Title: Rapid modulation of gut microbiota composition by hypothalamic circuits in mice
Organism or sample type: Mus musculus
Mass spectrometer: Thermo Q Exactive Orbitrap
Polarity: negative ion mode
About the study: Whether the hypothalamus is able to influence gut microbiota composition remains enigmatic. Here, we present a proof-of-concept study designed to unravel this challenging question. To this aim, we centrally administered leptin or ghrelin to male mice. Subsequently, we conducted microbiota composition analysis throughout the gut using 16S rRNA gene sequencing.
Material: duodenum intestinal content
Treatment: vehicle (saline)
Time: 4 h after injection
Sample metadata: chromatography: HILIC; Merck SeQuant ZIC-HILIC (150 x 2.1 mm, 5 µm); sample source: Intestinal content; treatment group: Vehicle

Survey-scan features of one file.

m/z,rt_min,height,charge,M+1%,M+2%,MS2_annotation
123.063,11.14,9.4e6,-,-,-,
61.988,11.14,3.7e6,-,-,-,
231.932,11.14,3.0e6,-,-,-,
135.031,11.14,2.9e6,-,-,-,
88.041,11.14,1.6e6,-,-,-,
74.025,11.14,1.6e6,-,-,-,
165.041,11.14,1.5e6,1,6,-,
149.047,11.14,1.3e6,-,-,-,
89.025,11.19,6.2e6,-,-,-,
128.037,11.19,1.7e6,-,-,-,
130.063,11.30,8.9e7,1,4,-,
88.041,11.30,2.0e7,1,3,-,
245.043,11.30,7.2e6,-,-,-,
261.132,11.30,7.1e6,-,-,-,
472.178,11.30,4.9e6,-,-,-,
176.069,11.30,2.4e6,-,-,-,
198.050,11.30,9.7e5,-,-,-,
110.987,11.35,4.8e6,-,-,-,
91.004,11.40,1.9e8,1,0,1,
159.079,11.40,1.4e6,-,-,-,
128.037,11.46,3.1e6,-,-,-,
61.988,11.46,3.0e6,-,-,-,
108.014,11.46,1.9e6,-,-,-,
91.004,11.51,2.1e8,1,0,-,
146.047,11.51,4.7e7,-,-,-,
236.016,11.57,2.7e6,-,-,-,
214.034,11.57,2.6e6,-,-,-,
304.003,11.57,1.6e6,-,-,-,
112.992,11.57,1.4e6,-,-,-,
112.987,11.62,2.1e8,1,0,1,
180.974,11.62,4.7e7,-,-,-,
248.961,11.62,4.7e7,1,5,-,
316.948,11.62,2.9e7,-,-,-,
306.077,11.62,6.0e6,1,9,-,
520.910,11.62,5.2e6,-,-,-,
328.059,11.62,4.4e6,-,-,-,
588.898,11.62,3.2e6,1,8,-,
656.886,11.62,1.9e6,1,14,-,
724.874,11.62,1.2e6,-,-,-,
385.939,11.62,1.1e6,1,36,-,
112.991,11.67,1.4e6,-,-,-,
112.990,11.67,9.4e5,-,-,-,
387.115,11.73,7.0e6,1,13,3,
455.102,11.73,3.5e6,1,17,-,
523.088,11.73,1.5e6,1,18,-,
341.109,11.73,1.2e6,1,14,-,
145.063,11.83,1.2e7,1,5,-,
213.050,11.83,4.8e6,-,-,-,
281.036,11.83,1.6e6,-,-,-,
349.024,11.83,9.6e5,-,-,-,
189.014,11.99,1.1e6,-,-,-,
199.034,11.99,1.1e6,-,-,-,
131.048,12.05,1.3e7,1,4,1,
171.008,12.05,1.1e7,1,3,1,
104.036,12.05,8.6e6,-,-,-,
61.988,12.05,3.3e6,-,-,-,
165.041,12.05,2.0e6,1,6,-,
172.024,12.05,1.7e6,-,-,-,
112.053,12.05,1.6e6,-,-,-,
108.044,12.05,9.8e5,-,-,-,
132.032,12.10,4.2e6,1,5,-,
137.042,12.10,1.0e6,-,-,-,
91.004,12.21,2.1e8,-,-,-,
80.975,12.21,1.4e6,-,-,-,
91.001,12.26,1.3e6,-,-,-,
128.037,12.32,3.3e6,-,-,-,
91.004,12.42,1.9e8,-,-,-,
61.988,12.42,3.9e6,-,-,-,
146.967,12.42,1.5e6,-,-,-,
89.025,12.53,5.2e6,-,-,-,
174.089,12.59,7.2e6,1,6,-,
131.084,12.59,1.6e6,-,-,-,
399.275,12.59,9.6e5,1,25,-,
214.049,12.75,2.6e7,1,5,-,
549.166,12.85,5.2e6,1,22,6,
261.028,12.85,1.4e6,-,-,-,
80.975,12.85,1.3e6,-,-,-,
566.158,12.85,8.9e5,1,20,-,
91.004,12.91,2.1e8,1,0,1,
89.025,12.91,4.7e6,-,-,-,
133.016,12.96,1.5e7,1,4,1,
195.052,12.96,3.4e6,-,-,-,C6H11O7-
96.971,12.96,1.9e6,-,-,-,
231.932,12.96,1.9e6,-,-,-,
89.025,13.18,4.9e6,-,-,-,
61.988,13.23,5.6e6,-,-,-,
146.967,13.23,1.5e6,-,-,-,
302.101,13.50,4.6e7,1,10,2,
242.080,13.50,4.5e6,-,-,-,C7H17NO6P-
559.204,13.50,2.0e6,-,-,-,
128.037,13.61,3.2e6,-,-,-,
91.002,13.61,1.5e6,-,-,-,
273.120,13.71,8.9e5,-,-,-,
89.025,13.77,5.0e6,-,-,-,
231.932,13.77,1.5e6,-,-,-,
112.053,13.88,1.9e6,-,-,-,
80.975,13.98,1.1e6,-,-,-,
91.004,14.09,2.0e8,1,3,-,
128.037,14.31,2.8e6,-,-,-,
91.004,14.42,2.0e8,-,-,-,
61.988,14.42,5.7e6,-,-,-,
89.025,14.42,4.9e6,-,-,-,
146.967,14.42,3.2e6,-,-,-,
112.053,14.58,2.1e6,1,5,-,
228.065,14.63,2.0e7,1,6,1,
168.044,14.63,2.9e6,1,4,-,
93.009,14.68,2.0e6,-,-,-,
91.004,14.90,2.0e8,-,-,-,
89.025,14.90,5.0e6,-,-,-,
91.002,14.95,1.4e6,-,-,-,
112.053,15.00,2.1e6,-,-,-,
194.928,15.06,2.6e7,-,-,-,
96.961,15.06,1.2e7,-,-,-,
196.924,15.06,2.2e6,-,-,-,
231.932,15.06,1.6e6,-,-,-,
216.910,15.06,8.9e5,-,-,-,
80.975,15.22,1.1e6,-,-,-,
61.988,15.33,6.6e6,-,-,-,
92.008,15.54,5.4e6,-,-,-,
128.037,15.54,2.4e6,-,-,-,
112.053,15.65,1.7e6,-,-,-,
91.004,15.70,2.3e8,-,-,-,
61.988,15.70,6.4e6,-,-,-,
187.862,15.70,2.3e6,1,3,58,
160.843,15.70,2.0e6,1,3,94,
158.980,15.70,1.0e6,-,-,-,
154.063,16.18,1.3e7,1,6,-,
163.075,16.18,3.9e6,-,-,-,
217.058,16.18,1.9e6,1,7,-,
89.025,16.45,5.3e6,-,-,-,
173.105,16.50,6.7e6,1,6,-,
91.004,16.61,2.2e8,1,2,1,
128.037,16.61,3.4e6,-,-,-,
80.975,16.61,1.4e6,-,-,-,
61.988,16.77,6.4e6,-,-,-,
187.862,16.77,2.2e6,-,-,-,
160.843,16.77,1.6e6,-,-,-,
162.840,16.77,1.5e6,-,-,-,
189.859,16.77,1.3e6,-,-,-,
91.004,16.88,2.2e8,-,-,-,
91.004,17.25,2.3e8,-,-,-,
146.967,17.62,7.5e6,-,-,-,
61.988,17.78,6.1e6,-,-,-,
160.843,17.84,3.7e6,-,-,-,
91.004,17.89,2.3e8,1,2,-,
128.037,17.89,3.1e6,-,-,-,
91.001,18.00,1.6e6,-,-,-,
92.008,18.05,5.2e6,-,-,-,
93.009,18.64,2.2e6,-,-,-,
146.967,18.69,7.8e6,-,-,-,
92.008,18.69,5.5e6,-,-,-,
61.988,18.75,6.0e6,-,-,-,
146.967,19.01,8.1e6,-,-,-,
160.843,19.17,4.0e6,-,-,-,
93.009,19.23,2.4e6,-,-,-,
214.881,19.39,3.3e6,-,-,-,
91.004,19.50,2.4e8,1,2,-,
128.037,19.50,3.1e6,-,-,-,
91.004,19.71,2.3e8,-,-,-,
216.877,19.82,9.5e5,-,-,-,
91.004,20.25,2.4e8,-,-,-,
174.957,20.52,2.8e6,1,3,-,
128.037,20.73,3.0e6,-,-,-,
91.004,21.00,2.4e8,1,2,1,
61.988,21.00,5.5e6,-,-,-,
160.843,21.27,5.6e6,-,-,-,
162.840,21.27,5.2e6,-,-,-,
128.037,21.32,2.9e6,-,-,-,
160.843,21.48,4.4e6,-,-,-,
91.004,21.59,2.3e8,-,-,-,
61.988,21.69,5.6e6,-,-,-,
91.004,21.75,2.3e8,-,-,-,
91.004,21.85,2.4e8,-,-,-,
92.008,22.07,5.6e6,-,-,-,
61.988,22.07,4.8e6,-,-,-,
91.004,22.23,2.2e8,-,-,-,
91.004,22.34,2.2e8,-,-,-,
160.843,22.34,4.6e6,-,-,-,
89.025,22.50,4.7e6,-,-,-,
91.004,22.71,2.4e8,-,-,-,
160.843,22.82,5.2e6,-,-,-,
61.988,22.87,5.3e6,-,-,-,
93.009,22.93,2.2e6,-,-,-,
92.008,23.03,5.8e6,-,-,-,
160.843,23.03,4.8e6,-,-,-,
91.004,23.09,2.4e8,1,0,-,
91.002,23.25,1.8e6,-,-,-,
92.008,23.30,5.6e6,-,-,-,
146.967,23.35,8.7e6,-,-,-,
91.004,23.46,2.2e8,-,-,-,
61.988,23.46,5.6e6,-,-,-,
91.004,23.62,2.4e8,-,-,-,
128.037,23.62,1.9e6,-,-,-,
243.899,23.83,2.3e6,-,-,-,
91.004,23.94,2.3e8,-,-,-,
61.988,24.10,5.8e6,-,-,-,
128.037,24.21,3.1e6,-,-,-,
160.843,24.37,3.6e6,-,-,-,
61.988,24.53,5.7e6,-,-,-,
91.004,24.64,2.1e8,1,2,-,
